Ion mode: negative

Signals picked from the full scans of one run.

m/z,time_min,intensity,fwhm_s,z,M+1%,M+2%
521.165,5.68,3.4e1,7,-,-,-
492.104,5.71,4.1e2,4,1,24,-
540.175,5.71,3.7e2,4,1,29,-
508.101,5.71,3.1e2,6,-,-,-
681.202,5.71,6.7e1,4,-,-,-
923.302,5.73,1.5e2,9,1,52,17
640.081,5.73,7.1e1,6,1,29,-
156.895,5.75,3.8e1,66,-,-,-
479.216,5.83,8.2e1,4,-,-,-
464.106,5.85,1.0e2,5,-,-,-
789.267,5.87,5.4e1,7,-,-,-
711.215,5.90,8.0e1,4,1,42,-
537.161,5.92,7.2e1,4,-,-,-
775.247,5.95,4.9e1,9,1,46,-
164.895,5.95,3.9e1,17,-,-,-
849.191,5.97,2.0e2,5,1,48,27
161.894,5.97,3.8e1,56,-,-,-
991.188,5.99,6.7e1,3,-,-,-
1027.144,5.99,4.0e1,4,-,-,-
478.107,6.00,3.5e3,4,-,-,-
476.638,6.00,1.4e3,4,-,-,-
492.107,6.00,1.0e3,6,1,22,14
1009.151,6.00,6.2e2,4,-,-,-
480.115,6.00,3.5e2,4,-,-,-
603.996,6.00,2.2e2,4,-,-,-
1012.153,6.00,2.0e2,4,-,-,-
955.231,6.00,1.7e2,4,-,-,-
602.995,6.00,1.4e2,4,-,-,-
534.032,6.00,1.4e2,5,-,-,-
580.040,6.00,1.1e2,3,-,-,-
495.119,6.00,4.5e1,7,-,-,-
1060.126,6.00,4.2e1,4,-,-,-
577.031,6.00,4.0e1,5,-,-,-
575.030,6.02,1.2e2,5,-,-,-
891.313,6.05,9.7e1,4,-,-,-
491.223,6.05,3.5e1,4,-,-,-
274.073,6.10,1.3e2,3,-,-,-
815.182,6.12,5.6e1,9,-,-,-
993.113,6.14,1.2e2,7,1,58,80
850.184,6.14,7.4e1,9,-,-,-
